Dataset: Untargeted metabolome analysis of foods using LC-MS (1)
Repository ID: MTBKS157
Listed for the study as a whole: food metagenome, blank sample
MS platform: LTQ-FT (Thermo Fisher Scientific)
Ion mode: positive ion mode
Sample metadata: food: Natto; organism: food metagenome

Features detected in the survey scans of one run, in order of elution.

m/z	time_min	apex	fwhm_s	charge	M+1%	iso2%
365.198	20.68	8.7e5	23	2	35	-
440.249	20.68	4.7e5	87	1	24	-
419.213	20.75	3.0e5	16	-	-	-
430.228	20.75	1.4e5	28	-	-	-
189.123	20.89	5.0e5	28	1	7	-
703.398	20.89	1.6e5	24	-	-	-
352.202	20.89	1.6e5	24	-	-	-
926.492	20.95	9.7e5	28	1	43	14
279.100	20.95	3.4e5	24	-	-	-
693.290	20.95	1.6e5	40	-	-	-
565.255	21.02	1.8e5	32	2	64	-
490.213	21.09	7.6e5	24	1	19	-
388.218	21.09	1.3e5	41	-	-	-
471.290	21.15	1.7e5	52	1	26	-
254.161	21.22	4.6e5	24	-	-	-
477.221	21.22	4.0e5	32	1	21	-
289.175	21.22	2.3e5	24	-	-	-
365.198	21.29	9.6e5	28	2	33	-
729.388	21.29	9.1e5	24	1	36	-
246.145	21.29	4.2e5	128	-	-	-
340.150	21.36	1.4e5	20	-	-	-
419.177	21.43	4.5e5	24	1	20	-
375.187	21.43	1.8e5	24	-	-	-
602.324	21.49	4.8e5	28	1	25	-
301.666	21.49	3.9e5	28	2	33	-
334.160	21.49	1.5e5	37	-	-	-
345.213	21.49	1.5e5	28	-	-	-
260.160	21.56	8.5e5	160	-	-	-
446.224	21.56	3.8e5	28	1	29	-
439.182	21.63	2.2e5	24	1	22	-
462.219	21.63	2.0e5	73	-	-	-
480.739	21.63	1.3e5	28	2	50	-
276.155	21.69	1.5e5	25	-	-	-
360.165	21.69	1.3e5	29	-	-	-
268.104	21.76	5.8e5	29	1	11	-
453.245	21.83	4.0e5	29	1	23	-
346.197	21.83	3.5e5	25	-	-	-
597.156	21.83	1.4e5	25	-	-	-
545.292	21.90	3.5e5	25	-	-	-
614.259	21.90	2.9e5	29	1	30	-
561.250	21.90	1.3e5	33	-	-	-
652.244	21.97	8.6e5	29	1	30	-
369.199	21.97	5.8e5	25	2	36	-
737.392	21.97	5.8e5	25	1	36	-
444.245	21.97	4.8e5	49	1	18	-
246.469	21.97	2.8e5	25	3	31	-
632.249	22.04	3.4e5	24	1	27	-
289.176	22.04	1.7e5	24	-	-	-
361.171	22.11	4.6e5	25	-	-	-
332.181	22.11	4.2e5	20	1	15	-
612.264	22.11	1.7e5	20	-	-	-
556.313	22.24	5.2e5	36	1	23	-
330.202	22.24	5.1e5	24	-	-	-
446.224	22.24	5.0e5	24	1	18	-
278.663	22.24	2.8e5	24	2	24	-
579.334	22.31	4.4e5	16	1	32	-
542.255	22.31	3.0e5	16	-	-	-
794.337	22.31	2.8e5	20	-	-	-
359.228	22.38	3.3e5	28	1	19	-
451.231	22.38	1.9e5	16	-	-	-
347.191	22.38	1.9e5	36	-	-	-
318.165	22.44	9.7e5	24	1	13	-
757.327	22.44	2.2e5	16	-	-	-
269.113	22.50	2.6e5	20	-	-	-
379.167	22.50	1.3e5	20	-	-	-
320.181	22.57	5.3e5	24	-	-	-
316.186	22.57	4.7e5	32	-	-	-
446.260	22.57	2.2e5	52	-	-	-
301.678	22.64	3.6e5	20	2	29	-
602.354	22.64	3.5e5	24	-	-	-
318.202	22.64	3.1e5	25	-	-	-
361.198	22.64	2.4e5	20	2	46	-
280.129	22.64	1.6e5	20	-	-	-
855.382	22.71	6.6e5	36	1	48	14
289.176	22.71	1.6e5	21	-	-	-
647.287	22.78	4.1e5	17	-	-	-
392.695	22.78	2.0e5	17	-	-	-
390.177	22.78	1.4e5	17	-	-	-
387.223	22.85	2.2e5	36	-	-	-
463.750	22.85	1.6e5	28	-	-	-
259.092	22.85	1.5e5	16	-	-	-
983.443	22.85	1.3e5	28	-	-	-
253.118	22.92	9.1e5	20	1	14	-
776.366	22.92	3.9e5	20	-	-	-
285.083	22.92	3.8e5	20	-	-	-
373.280	22.92	3.6e5	20	-	-	-
330.202	22.92	2.9e5	24	-	-	-
388.686	22.92	2.4e5	16	-	-	-
537.223	22.92	2.0e5	20	-	-	-
450.161	22.92	1.8e5	16	-	-	-
187.144	22.92	1.4e5	20	-	-	-
584.295	22.98	3.0e5	12	-	-	-
404.695	22.98	2.1e5	15	2	60	-
494.272	22.98	2.0e5	20	-	-	-
201.147	22.98	1.9e5	15	-	-	-
366.132	22.98	1.6e5	15	-	-	-
614.362	22.98	1.5e5	20	-	-	-
389.203	22.98	1.4e5	44	-	-	-
536.285	23.04	5.9e5	15	-	-	-
535.248	23.04	4.2e5	15	-	-	-
